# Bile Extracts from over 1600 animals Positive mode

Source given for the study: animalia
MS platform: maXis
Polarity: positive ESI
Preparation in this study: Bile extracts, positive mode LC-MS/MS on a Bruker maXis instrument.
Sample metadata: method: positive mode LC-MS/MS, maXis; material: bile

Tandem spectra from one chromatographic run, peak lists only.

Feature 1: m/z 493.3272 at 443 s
strong (>30%): 184.0730 493.3272
medium (5-30%): 104.1083
weak (<5%): 104.0859 104.1282 109.0967 124.9974 137.0602 140.0608 148.0800 159.1147 169.0328 173.1336 184.0321 189.0827 207.1612 215.1837 216.1329 257.1683 275.1502 313.2763 327.0703 349.1516 379.1957 436.2573 439.3459 478.3330 490.4144

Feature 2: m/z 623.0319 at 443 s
strong (>30%): 477.9914 540.0065 623.0335
medium (5-30%): 287.9458 289.9410 291.9451 309.9493 329.9597 331.9512 351.9643 352.9421 353.9478 354.9466 371.9659 393.9671 395.9610 411.9801 413.9695 415.9716 455.9854 457.9833 475.9930 539.8756 541.0062 558.0220 559.0228
weak (<5%): 269.9274 416.9668

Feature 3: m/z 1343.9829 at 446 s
strong (>30%): 463.3172 464.3208 903.6486
medium (5-30%): 465.3268 904.6525 905.6552
weak (<5%): 481.3272 482.3260 504.3443 906.6578

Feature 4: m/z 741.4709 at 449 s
strong (>30%): 301.1403 301.2091
medium (5-30%): 146.9814 184.0746 301.0698 302.1451 302.2147 429.3002 463.3146
weak (<5%): 123.1148 125.1323 299.1183 301.0112 303.1484 335.2547 349.2174 351.1942 351.2345 359.2605 429.2505 461.2978 463.1890 463.2570 464.2942 556.4635 559.4794 680.4871 683.4918

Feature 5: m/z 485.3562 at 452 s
strong (>30%): 485.3581
medium (5-30%): 184.0723 187.1478 203.0691 257.2235 341.3012 465.2414 467.3417 483.2993
weak (<5%): 121.0177 144.0322 200.1036 207.1743 429.2768

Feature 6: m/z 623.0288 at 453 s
strong (>30%): 477.9860 540.0070 558.0143 623.0294
medium (5-30%): 125.9890 287.9415 289.9443 291.9410 329.9539 331.9533 351.9576 393.9688 395.9643 413.9761 415.9690 455.9843 457.9742 475.9962 478.9933 540.9976 559.0280
weak (<5%): 245.9392 274.9288 290.0005 309.9494 391.9805 411.9742 539.8616

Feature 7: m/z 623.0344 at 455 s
strong (>30%): 477.9850 540.0056 623.0325
medium (5-30%): 289.9432 331.9534 351.9533 353.9536 393.9733 413.9726 415.9714 455.9879 475.9871 478.9919 541.0080 558.0195
weak (<5%): 204.9725 269.9358 290.9145 291.9374 301.1393 352.9351 373.9650 413.9275 416.9683 457.9789 477.9307 559.0215 621.4573

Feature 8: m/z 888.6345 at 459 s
strong (>30%): 888.6329
weak (<5%): 339.2144 414.2964 415.3033 472.3028 473.3040 886.6143

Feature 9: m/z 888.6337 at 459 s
strong (>30%): 888.6338
weak (<5%): 414.2974 415.3081 464.2795 472.3056 473.3023 611.4296 886.6238

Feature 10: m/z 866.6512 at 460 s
strong (>30%): 363.3027 381.3121 414.2987
medium (5-30%): 255.2080 339.2646 364.3038 382.3170 415.3016 432.3067
weak (<5%): 109.1021 211.1498 213.1641 215.1766 229.1589 253.1879 271.1989 281.2246 321.2541 340.2693 365.3082 399.3205 416.3044 433.3119 450.3168 812.6099 830.6157 848.6249 866.6541

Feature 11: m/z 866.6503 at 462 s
strong (>30%): 381.3105 414.2988 415.3024
medium (5-30%): 339.2706 363.3010 364.3029 382.3161 432.3082 433.3131 504.3674
weak (<5%): 133.1010 201.1606 215.1834 253.1921 255.2079 269.2065 271.2015 281.2228 321.2503 363.2410 383.3016 416.2852 416.3124 503.3677 505.3782 509.3592 812.6331 848.6482

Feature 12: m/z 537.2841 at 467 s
strong (>30%): 535.2654 537.2842
medium (5-30%): 435.2236 437.2563 449.2460 509.2903 510.2823
weak (<5%): 184.0715 262.2509 436.1819 438.2684 449.2161 450.2083 462.2291 463.2621 464.2341 476.2459 497.3669 506.2495 507.2386 507.2782 508.2262 508.2490 509.2327 511.2948 519.3729 520.2520 535.3789

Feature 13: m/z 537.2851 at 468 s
strong (>30%): 535.2675 537.2844
medium (5-30%): 173.0178 184.0748 200.9531 262.2572 435.2104 436.2619 437.2589 449.2347 476.2571 508.2134 508.2385 509.2861 510.2888 535.2171 535.3406 535.3787
weak (<5%): 135.0025 270.1252 364.1913 476.1987 484.2358 507.2106 508.2878 510.2425 520.3599 535.1299

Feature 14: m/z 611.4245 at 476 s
strong (>30%): 611.4261
medium (5-30%): 200.9493 544.2371 546.3513 609.1204 609.4163
weak (<5%): 142.9357 149.1277 251.2008 264.2581 609.2717

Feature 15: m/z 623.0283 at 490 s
strong (>30%): 477.9876 540.0052 558.0152 623.0253
medium (5-30%): 274.9360 289.9428 291.9358 301.1360 331.9568 333.9393 336.9476 351.9632 373.9653 391.9466 393.9650 413.9701 415.9713 416.9425 455.9892 457.9936 475.9958 477.8943 478.9884 541.0106 558.9980
weak (<5%): 353.9520 494.0008 519.9935

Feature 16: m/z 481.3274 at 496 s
strong (>30%): 155.0092 341.3036
medium (5-30%): 95.0796 98.9592 98.9811 109.1044 123.1174 140.0698 173.0191 285.2708 341.1310 342.3059 479.3906
weak (<5%): 109.0764 143.0568 216.9363 268.2700 284.2684 300.2697

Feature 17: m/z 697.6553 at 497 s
strong (>30%): 184.0744 360.3209
medium (5-30%): 361.3269 494.2914
weak (<5%): 124.9988 125.1001 146.9737 158.9590 164.9172 200.9508 226.9502 262.2261 262.2583 263.2513 270.0756 301.1224 314.9431 357.2711 360.2404 361.2256 361.2674 362.2914 362.3304 421.2159 421.3230 495.2740 518.4927 623.4146

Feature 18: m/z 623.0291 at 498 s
strong (>30%): 477.9900 540.0029 623.0287
medium (5-30%): 245.9390 269.9405 274.9437 289.9451 290.9315 291.9336 292.9214 329.9637 331.9536 351.9535 353.9614 393.9628 413.9771 415.9767 455.9881 475.9970 478.9772 519.9977 539.9341 540.9597 541.0070 558.0123 559.0294 593.2681
weak (<5%): 168.0114

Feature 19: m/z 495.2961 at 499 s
strong (>30%): 184.0715 495.2913
medium (5-30%): 104.1037 226.9605 341.2796 382.3674 476.2829
weak (<5%): 126.0667 360.3078 478.3141 492.4157

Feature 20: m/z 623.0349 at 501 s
strong (>30%): 455.9854 477.9907 540.0065 558.0135 623.0350
medium (5-30%): 125.9921 226.9547 245.9341 247.9351 248.9793 289.9466 291.9372 309.9519 311.9369 329.9562 331.9474 351.9583 353.9465 353.9636 373.9723 393.9707 413.9792 415.9653 457.9687 475.9948 478.9715 494.2741 541.0164

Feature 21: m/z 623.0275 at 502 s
strong (>30%): 477.9873 540.0062 623.0353
medium (5-30%): 226.9518 245.9364 267.9374 287.9483 289.9435 291.9341 311.9537 331.9389 333.9457 351.9680 353.9413 373.9599 391.9760 393.9694 413.9761 415.9687 455.9866 457.9812 475.9960 478.9748 494.2809 539.9009 541.0086 558.0147 558.9981

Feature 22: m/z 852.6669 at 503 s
strong (>30%): 414.2973
medium (5-30%): 146.9783 339.2654 414.2045 415.2497 415.3034 416.3076 432.3094 433.2805 433.3112 450.3328 577.5264 599.4988 723.4974 724.5063 782.5378 783.5681
weak (<5%): 184.0723 203.1802 321.2207 332.2344 378.9125 433.2229 525.2891 526.3156 578.5256 600.5013 783.5220

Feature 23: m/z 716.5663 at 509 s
strong (>30%): 184.0720 264.2661
medium (5-30%): 252.2665 265.2742 282.2792 506.4897 518.4884 519.4883 536.4989
weak (<5%): 149.1312 158.9617 174.9550 252.2282 253.2646 264.2105 272.2382 272.2634 282.2119 283.2839 300.2884 378.8956 494.2983 507.4939 520.5003 536.4383 537.5118 538.5237 698.5678

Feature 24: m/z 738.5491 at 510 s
strong (>30%): 184.0723 738.5469
medium (5-30%): 185.0724
weak (<5%): 125.0011 146.9686 186.0809 200.9549 226.9438 270.9806 454.2888 465.2456 466.2392 484.3048 494.3151 556.5096 558.4760 576.4919 577.5146 735.5919

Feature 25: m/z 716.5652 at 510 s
strong (>30%): 184.0706 264.2665
medium (5-30%): 184.0407 252.2696 265.2712 272.2615 282.2817 506.4950 518.4869 519.4958 520.5077 536.5052
weak (<5%): 135.1133 174.9644 185.0729 200.9532 247.2402 253.2667 266.2626 266.2817 283.2758 310.9278 339.2824 378.9215 444.3326 519.4318 520.4536 537.4998

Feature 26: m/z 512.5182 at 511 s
strong (>30%): 512.5171
weak (<5%): 184.0711 211.1127 244.0126 509.3569 510.2976

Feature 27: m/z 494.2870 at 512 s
strong (>30%): 184.0706 494.2841
medium (5-30%): 268.3013 471.3921 476.2719
weak (<5%): 96.0915 155.0168 184.8906 313.2659 450.3301 466.2733

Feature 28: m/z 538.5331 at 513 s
strong (>30%): 538.5369
medium (5-30%): 200.9511 264.2674 495.2696
weak (<5%): 97.0984 109.0621 139.0713 151.1490 158.9607 184.8904 265.2652 266.2753 282.2643 283.2499 284.2886 536.4958 536.5245

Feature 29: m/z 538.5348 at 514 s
strong (>30%): 538.5334
medium (5-30%): 200.9511 264.2622
weak (<5%): 103.0743 119.0856 134.9845 160.1114 165.0891 166.1025 225.8754 256.2642 282.2734 311.2875 312.8188 341.2557 495.2668 535.2638 536.2514 536.3240 536.5082

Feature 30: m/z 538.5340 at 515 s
strong (>30%): 538.5341
medium (5-30%): 200.9534 311.3021
weak (<5%): 107.9652 142.9337 184.8857 226.9503 235.0900 256.2791 264.2433 264.2690 274.0591 282.2786 283.2717 284.2922 301.8242 342.3168 495.1696 495.3160 535.2830 536.5039

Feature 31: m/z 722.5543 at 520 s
strong (>30%): 184.0738 722.5560
medium (5-30%): 244.9760 538.5206 539.5238 540.4736 540.5252
weak (<5%): 134.9952 174.9471 184.0106 185.0730 200.9495 203.0538 216.9295 226.9469 236.1703 266.2806 272.2510 301.1367 336.3141 349.0666 441.2496 465.2253 539.4689 540.4075 542.4759 664.4479 667.5170

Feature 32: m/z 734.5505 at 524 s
strong (>30%): 184.0721
medium (5-30%): 185.0768 454.2916 455.2967
weak (<5%): 125.0013 186.0759 200.9519 226.9477 270.9780 336.9291 339.2460 414.2635 414.2947 454.1926 456.3006

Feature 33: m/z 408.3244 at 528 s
strong (>30%): 408.3227
medium (5-30%): 380.3320
weak (<5%): 130.0472 130.0663 131.0690 134.9996 143.0727 144.0826 155.0700 156.0658 156.0836 167.0554 168.0777 180.0602 182.0943 183.0675 184.0709 185.0728 196.0708 197.0782 198.0869 337.2668 346.3224 366.3143 380.2445 380.2896 381.3333 382.3142

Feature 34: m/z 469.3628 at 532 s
strong (>30%): 469.3631
medium (5-30%): 200.9414 397.2549 429.2877 436.3052 454.2616 455.2991 467.1031

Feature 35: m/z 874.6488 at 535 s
strong (>30%): 472.3030 874.6578
medium (5-30%): 226.9495 473.3017
weak (<5%): 156.1308 162.0517 184.0712 188.0303 232.9253 233.1362 254.2009 270.9772 339.2627 425.2877 447.2891 447.3180 464.2689 465.2363 473.2363 474.3133 509.2403 542.5012 725.5609 749.5161 808.5826 809.5926 871.6030 872.6671

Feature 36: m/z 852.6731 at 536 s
strong (>30%): 414.2980 415.3032
medium (5-30%): 146.9855 216.9215 226.9557 321.2601 339.2594 367.3056 367.3357 378.9113 385.3474 396.2847 415.2408 416.3145 432.3083 433.3095 450.3217 544.4902 666.4178 666.4782 723.4968 725.5598 782.5440 783.5632
weak (<5%): 158.0785 159.1198 201.1376 577.5195

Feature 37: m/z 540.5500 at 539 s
strong (>30%): 200.9507 540.5451
medium (5-30%): 256.2618 263.2560 538.5384
weak (<5%): 113.0595 135.0013 158.9760 200.9136 208.8899 215.0968 257.2701 262.2546 264.2489 270.9755 284.2832 311.2729 357.2655 430.3266 521.4940 537.4163 538.4026

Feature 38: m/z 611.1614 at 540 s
strong (>30%): 611.1630
medium (5-30%): 135.0023 142.9370 184.0686 200.9500 216.9231 283.2625 494.2886 544.2621
weak (<5%): 105.0655 158.9590 173.1348 201.9570 217.9111 226.0501 255.2334 270.9719 273.8438 293.1329 336.2901 398.9309 495.2677 495.2964 524.2855 544.2001 545.2662 546.3207 595.5096

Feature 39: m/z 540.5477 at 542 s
strong (>30%): 540.5451
medium (5-30%): 200.9508 538.5296
weak (<5%): 135.0047 158.9642 250.2554 256.2573 262.2487 263.2017 263.2531 264.2620 268.9376 280.2610 282.2717 311.2545 336.9099 499.2392 538.4424

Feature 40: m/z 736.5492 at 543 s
strong (>30%): 184.0724 454.2903 455.2961 736.5457
medium (5-30%): 200.9557 226.9505 456.2985 733.5193
weak (<5%): 134.9983 158.9594 163.1422 185.0768 190.9223 237.1345 263.1559 270.9732 332.8592 336.9243 361.2676 393.2478 454.1418 454.1778 455.2270 476.2601 477.2788 554.4991 734.4749 734.5193

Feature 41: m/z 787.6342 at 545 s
strong (>30%): 184.0716 405.3101 423.3216
medium (5-30%): 406.3143 407.3180 424.3268 446.3414
weak (<5%): 134.9977 146.9798 185.0700 200.9431 226.9494 270.9737 310.9272 352.8910 378.9272 406.2266 424.2756 494.2776 495.2813 542.4908 666.4207 666.4798 667.4772 726.5603 783.5901 784.1906 784.5497

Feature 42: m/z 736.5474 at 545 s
strong (>30%): 184.0710 454.2911 736.5443
medium (5-30%): 158.9639 185.0710 200.9460 226.9502 455.3024 476.2748 734.5690
weak (<5%): 216.9233 218.8971 226.9147 258.9584 270.9388 270.9762 326.9028 336.9195 362.9321 392.8809 436.2322 436.2841 455.2233 456.3035 494.2897 542.4485 733.5531 734.4954

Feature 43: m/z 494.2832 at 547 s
strong (>30%): 494.2844
weak (<5%): 104.1033 107.9620 184.0724 191.1010 202.9064 220.1171 381.2471 470.4083

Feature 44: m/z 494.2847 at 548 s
strong (>30%): 494.2830
weak (<5%): 162.0602 191.1051 269.1360 310.7954 354.8221 381.2459 460.2897 465.2547 470.3900 476.2697

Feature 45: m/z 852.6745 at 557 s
strong (>30%): 414.2998
medium (5-30%): 226.9565 339.2734 415.3048 416.2865 416.3138 432.3083 433.3224 450.2954 450.3256
weak (<5%): 146.9819 149.1314 158.0835 164.9077 216.9186 227.1731 295.2412 321.2503 322.2492 340.2853 367.3440 368.3437 397.3044 451.3112 472.3069 599.5019 723.4778 808.0192

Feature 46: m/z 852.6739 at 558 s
strong (>30%): 414.2922 415.2994
medium (5-30%): 339.2603 367.3379 416.3097 432.3102 433.3062 450.3213 472.2705 472.2919 666.4856 725.5462
weak (<5%): 135.1166 146.9802 158.9643 201.1586 211.1306 232.9162 241.1414 321.2493 322.2612 357.2696 385.3473 452.3054 542.4674 723.4890 782.5707 783.5936

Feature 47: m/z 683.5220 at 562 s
strong (>30%): 683.5182
medium (5-30%): 218.9218 341.3063 343.2243 399.2560 400.2563 560.4969 561.5024 681.5065
weak (<5%): 142.9426 226.9462 240.2566 264.2606 277.1366 301.1338 317.2056 325.2090 341.2144 344.2277 355.0706 413.3396 494.2623 495.2746 532.4175 544.2482 545.2778 546.2734 681.4080

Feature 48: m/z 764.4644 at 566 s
strong (>30%): 158.9622 184.0729 226.9489 494.2883 560.4836
medium (5-30%): 142.9319 184.0414 185.0709 216.9190 218.9193 220.1225 227.9542 264.1804 323.2592 422.8729 476.2398 476.2804 477.2622 478.2923 494.2371 495.2845 558.8716 561.5045 582.4842 760.5019 760.5383 761.5414 762.5639

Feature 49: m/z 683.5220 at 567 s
strong (>30%): 560.5011 683.5197
medium (5-30%): 226.9515 341.2108 341.2344 341.3012 343.2245 356.0620 399.2390 494.2965 681.4664 681.5121
weak (<5%): 109.1019 319.1773 325.1896 325.2182 369.3485 409.2693 531.4156 561.4176 561.5141 680.5833

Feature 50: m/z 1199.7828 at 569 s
strong (>30%): 1199.7775
medium (5-30%): 1197.7594
weak (<5%): 226.9553 675.3632 725.4894 725.5535 794.6097 816.6057 1195.6212 1197.6261 1197.6931

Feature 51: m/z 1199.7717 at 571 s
strong (>30%): 1199.7821
medium (5-30%): 725.5482
weak (<5%): 158.9642 226.9601 294.9362 326.8582 794.6287 841.4239 1197.7605
